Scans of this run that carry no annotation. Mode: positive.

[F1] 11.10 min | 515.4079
idx,peak_mz,norm. int.
1,193.1203,6528
2,194.1219,1339
3,237.1098,8276
4,238.1101,1086
5,318.7863,1004
6,471.3268,702
7,471.4215,514
8,471.8035,571
9,515.4058,10000

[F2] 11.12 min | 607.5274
idx,peak_mz,norm. int.
1,223.1697,938
2,253.2156,509
3,257.2027,311
4,323.2216,429
5,351.2873,5083
6,352.2899,2174
7,373.2606,420
8,604.4034,335
9,604.5429,462
10,605.4156,698
11,605.4604,665
12,607.5266,10000

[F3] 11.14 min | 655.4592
idx,peak_mz,norm. int.
1,155.0903,611
2,302.1335,396
3,319.1557,353
4,376.2291,578
5,403.2180,368
6,595.4314,3452
7,596.4349,1351
8,653.4234,554
9,653.4671,301
10,655.4564,10000

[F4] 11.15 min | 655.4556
idx,peak_mz,norm. int.
1,121.0996,439
2,195.1135,352
3,319.1565,545
4,376.2297,504
5,403.2227,275
6,429.2991,258
7,595.4337,5073
8,596.4346,2455
9,597.4364,820
10,652.4926,1004
11,653.4861,467
12,655.4566,10000

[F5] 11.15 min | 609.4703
idx,peak_mz,norm. int.
1,323.2191,596
2,351.2870,2101
3,530.4557,615
4,606.4945,833
5,607.4166,570
6,607.5254,4099
7,607.6531,935
8,609.4723,10000

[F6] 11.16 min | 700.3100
idx,peak_mz,norm. int.
1,172.0958,1638
2,254.1033,2051
3,257.1085,299
4,275.2000,1201
5,335.2195,10000
6,336.2248,1339
7,337.2229,1078
8,342.2431,423
9,360.2531,1615
10,420.2736,2303
11,421.2151,332
12,421.2797,465
13,422.2881,304
14,447.2682,408
15,463.2566,323
16,469.3253,679
17,470.3432,361
18,530.4541,389
19,697.4291,318
20,697.5150,385
21,698.3127,5347
22,698.4750,707
23,698.5808,347
24,700.3096,5259

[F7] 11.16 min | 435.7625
idx,peak_mz,norm. int.
1,135.1207,2462
2,137.0984,1477
3,149.0214,2334
4,221.1892,10000
5,222.1922,1414
6,231.2143,1434
7,270.3318,1392
8,332.1814,1349
9,406.2413,2291
10,407.2407,1564
11,433.3593,1991
12,435.7651,3877

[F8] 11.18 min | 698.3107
idx,peak_mz,norm. int.
1,172.0954,1182
2,251.1612,526
3,254.1001,1348
4,256.1097,414
5,275.1973,1149
6,335.2192,10000
7,336.2230,3022
8,337.2225,494
9,360.2547,1031
10,361.1954,526
11,361.2509,515
12,362.2282,338
13,383.2204,419
14,397.3023,515
15,420.2700,3049
16,421.2761,1144
17,447.2692,628
18,469.3243,698
19,477.3516,510
20,694.4459,419
21,696.4531,870
22,696.5074,537
23,698.3108,6958

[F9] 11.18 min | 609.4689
idx,peak_mz,norm. int.
1,167.1058,515
2,351.2851,909
3,352.2961,804
4,469.3186,603
5,607.4730,668
6,607.5262,2769
7,609.4677,10000

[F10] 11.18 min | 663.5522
idx,peak_mz,norm. int.
1,191.0961,473
2,221.1118,445
3,335.2231,835
4,341.2166,459
5,384.1419,529
6,439.2067,947
7,440.2067,598
8,495.2642,1246
9,551.3257,571
10,607.3808,786
11,660.4627,605
12,661.4565,1357
13,661.5957,543
14,663.5513,10000

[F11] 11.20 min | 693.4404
idx,peak_mz,norm. int.
1,231.1927,486
2,277.2624,305
3,295.2632,1062
4,335.2208,305
5,407.2065,1295
6,408.2081,600
7,409.2049,638
8,441.1912,843
9,534.3881,338
10,546.3909,381
11,677.5316,357
12,689.4848,505
13,691.4559,300
14,691.5123,790
15,693.4403,10000

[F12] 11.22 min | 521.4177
idx,peak_mz,norm. int.
1,262.2555,127
2,270.3138,164
3,271.2532,125
4,298.2843,102
5,483.4039,85
6,504.4784,172
7,519.4711,112
8,521.4182,10000

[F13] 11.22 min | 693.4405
idx,peak_mz,norm. int.
1,166.0995,423
2,262.1707,303
3,295.2631,369
4,385.2255,419
5,407.2052,1149
6,408.2093,498
7,408.2495,361
8,409.2014,544
9,441.1918,672
10,443.1967,345
11,495.2639,349
12,534.4012,415
13,690.4963,361
14,691.4943,693
15,691.5305,630
16,693.4403,10000

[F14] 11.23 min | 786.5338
idx,peak_mz,norm. int.
1,123.0910,1466
2,124.0871,10000
3,125.0851,550
4,337.1048,538
5,495.2717,842
6,663.4539,665
7,664.4714,401
8,783.5264,596
9,784.6450,796

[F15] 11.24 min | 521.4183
idx,peak_mz,norm. int.
1,442.2211,57
2,519.3521,54
3,521.4180,10000

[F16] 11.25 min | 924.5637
idx,peak_mz,norm. int.
1,181.1144,116
2,215.1483,76
3,246.1602,98
4,253.0387,113
5,392.3092,95
6,477.2502,122
7,505.3919,94
8,555.2388,485
9,556.2397,217
10,564.2731,83
11,573.2500,221
12,574.2476,109
13,591.2547,157
14,692.5005,87
15,839.5519,98
16,907.5374,85
17,920.5687,263
18,921.5579,127
19,921.6628,78
20,922.0217,115
21,922.5378,186
22,924.5641,10000

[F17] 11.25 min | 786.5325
idx,peak_mz,norm. int.
1,123.0923,1698
2,124.0873,10000
3,125.0880,1076
4,337.1073,538
5,551.3304,280
6,663.4576,449
7,664.4501,385
8,783.5652,364
9,784.6421,504

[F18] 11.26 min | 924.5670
idx,peak_mz,norm. int.
1,188.0490,68
2,261.1100,77
3,476.2727,69
4,532.2466,112
5,542.2239,68
6,555.2435,232
7,556.2394,97
8,573.2538,272
9,574.2521,75
10,575.2639,93
11,591.2563,91
12,592.2646,75
13,627.2211,75
14,660.2853,90
15,692.4945,70
16,919.5870,77
17,920.5650,210
18,921.5562,126
19,921.6473,96
20,922.0080,90
21,922.5652,70
22,922.6794,70
23,923.0048,93
24,924.5677,10000

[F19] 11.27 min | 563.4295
idx,peak_mz,norm. int.
1,179.1476,737
2,282.3160,434
3,560.4181,586
4,563.4302,10000

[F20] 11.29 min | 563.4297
idx,peak_mz,norm. int.
1,223.1699,229
2,561.4414,323
3,561.4786,433
4,563.4293,10000

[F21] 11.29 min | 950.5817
idx,peak_mz,norm. int.
1,517.2600,534
2,555.2344,671
3,639.3873,1442
4,947.6095,559
5,950.5797,10000

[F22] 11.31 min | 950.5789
idx,peak_mz,norm. int.
1,173.1293,229
2,418.3311,210
3,473.2101,175
4,517.2678,189
5,534.2604,306
6,555.2409,221
7,556.2367,218
8,573.2580,616
9,705.3322,234
10,948.6225,191
11,950.5792,10000

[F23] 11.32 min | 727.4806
idx,peak_mz,norm. int.
1,168.0781,362
2,268.1167,294
3,559.3221,252
4,665.4721,351
5,685.2906,393
6,685.4351,10000
7,685.5587,252
8,686.3488,365
9,686.4360,4771
10,687.4391,1570
11,688.4540,393
12,711.4783,291
13,723.4766,425
14,724.4857,319
15,725.5048,617
16,725.5739,319
17,727.4857,1262

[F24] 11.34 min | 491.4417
idx,peak_mz,norm. int.
1,270.3169,1065
2,489.4234,1010
3,489.8224,779
4,491.4423,10000

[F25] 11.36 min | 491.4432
idx,peak_mz,norm. int.
1,196.1679,534
2,270.3128,1051
3,489.2965,585
4,489.3853,797
5,489.4308,1823
6,491.4437,10000

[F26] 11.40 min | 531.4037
idx,peak_mz,norm. int.
1,191.1048,6978
2,192.1060,1149
3,209.1153,770
4,210.1226,159
5,253.1053,4949
6,254.1087,431
7,255.1053,174
8,429.3545,171
9,531.4042,10000

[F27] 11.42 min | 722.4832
idx,peak_mz,norm. int.
1,243.0945,1559
2,244.1057,549
3,251.1594,713
4,383.2320,482
5,422.2297,638
6,662.4797,468
7,685.4348,3630
8,718.5469,706
9,718.5869,468
10,719.4998,535
11,719.5483,1544
12,720.4982,1262
13,722.4799,10000

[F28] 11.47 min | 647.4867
idx,peak_mz,norm. int.
1,172.0970,4595
2,194.0802,569
3,251.1651,748
4,254.0998,10000
5,255.0996,1753
6,416.3855,958
7,644.5190,685
8,645.4858,1573
9,645.5530,771

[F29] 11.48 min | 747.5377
idx,peak_mz,norm. int.
1,168.1071,221
2,255.2341,501
3,256.2360,574
4,291.1845,374
5,489.2745,259
6,743.5672,353
7,744.5024,232
8,744.6055,453
9,745.5338,411
10,745.5789,833
11,745.7210,228
12,747.5386,10000

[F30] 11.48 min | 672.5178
idx,peak_mz,norm. int.
1,279.2276,462
2,282.1331,260
3,283.2721,525
4,329.2490,493
5,330.2487,438
6,416.2766,2881
7,417.2808,864
8,585.4892,403
9,586.4843,470
10,669.4687,773
11,670.4638,635
12,672.5169,10000

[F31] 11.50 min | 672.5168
idx,peak_mz,norm. int.
1,163.1106,553
2,279.2306,625
3,329.2471,830
4,330.2478,424
5,331.1521,286
6,369.2300,442
7,372.2791,375
8,416.2764,2455
9,417.2821,665
10,585.4825,379
11,669.4715,857
12,670.4911,607
13,672.5151,10000

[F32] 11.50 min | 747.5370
idx,peak_mz,norm. int.
1,251.1595,783
2,255.2380,573
3,517.3553,906
4,518.3500,512
5,518.3934,395
6,743.4887,814
7,744.5146,696
8,745.5249,2275
9,747.5388,10000

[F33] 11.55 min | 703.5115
idx,peak_mz,norm. int.
1,255.2295,329
2,256.2351,532
3,267.0137,252
4,444.2641,298
5,644.4490,201
6,700.4634,306
7,700.5626,334
8,701.4515,195
9,701.5304,450
10,703.5114,10000

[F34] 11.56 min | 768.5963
idx,peak_mz,norm. int.
1,123.1174,731
2,147.0812,458
3,165.0876,687
4,233.1900,731
5,277.2179,1167
6,281.2473,10000
7,282.2510,1625
8,328.2085,402
9,360.2356,491
10,523.4262,402
11,727.4817,430
12,751.5627,435
13,765.5459,787
14,766.5273,419
15,766.7184,497
16,768.5964,4702

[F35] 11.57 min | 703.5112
idx,peak_mz,norm. int.
1,145.1006,453
2,181.1612,487
3,256.2319,332
4,297.2069,1069
5,319.1873,634
6,422.2171,608
7,423.2245,332
8,644.4460,1371
9,645.4588,440
10,699.5349,336
11,700.5062,612
12,700.5488,664
13,701.5322,819
14,703.5140,10000

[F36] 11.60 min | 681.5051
idx,peak_mz,norm. int.
1,155.0603,429
2,161.1364,717
3,181.1591,10000
4,182.1631,1974
5,214.0676,405
6,297.2077,4126
7,298.2141,1140
8,412.2410,595
9,439.1985,392
10,496.2703,828
11,515.2422,423
12,622.4645,2581
13,623.4678,1165
14,663.4684,711
15,664.4549,448
16,678.4322,533
17,678.5325,1110
18,679.4814,454
19,681.5084,601

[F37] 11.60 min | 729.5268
idx,peak_mz,norm. int.
1,137.0584,203
2,279.1208,323
3,281.2434,475
4,282.2455,494
5,337.0965,279
6,348.2646,313
7,412.2418,687
8,519.2886,301
9,682.4903,427
10,685.4344,788
11,686.4418,864
12,687.4380,358
13,700.4888,279
14,725.5790,275
15,726.4793,288
16,726.5717,272
17,727.4819,896
18,729.5284,10000

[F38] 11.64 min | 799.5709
idx,peak_mz,norm. int.
1,138.1061,273
2,307.2614,422
3,432.2235,207
4,795.6236,440
5,796.6337,192
6,797.5881,195
7,799.5712,10000

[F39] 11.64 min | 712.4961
idx,peak_mz,norm. int.
1,95.0889,405
2,244.1062,284
3,263.1636,271
4,376.2454,317
5,383.1834,764
6,384.1963,417
7,398.2303,300
8,412.2493,421
9,444.2105,417
10,709.4774,584
11,709.5301,392
12,712.4980,10000

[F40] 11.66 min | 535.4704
idx,peak_mz,norm. int.
1,262.2515,123
2,516.4844,171
3,532.4076,157
4,532.4683,1334
5,532.5503,233
6,533.4117,243
7,533.4706,968
8,535.4706,10000

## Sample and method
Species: Cyanobacteria
Acquired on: maXis
Study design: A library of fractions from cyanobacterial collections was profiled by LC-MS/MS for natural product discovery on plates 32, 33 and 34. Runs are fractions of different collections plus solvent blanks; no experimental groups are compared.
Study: Cyanobacteria Plate 32 33 34
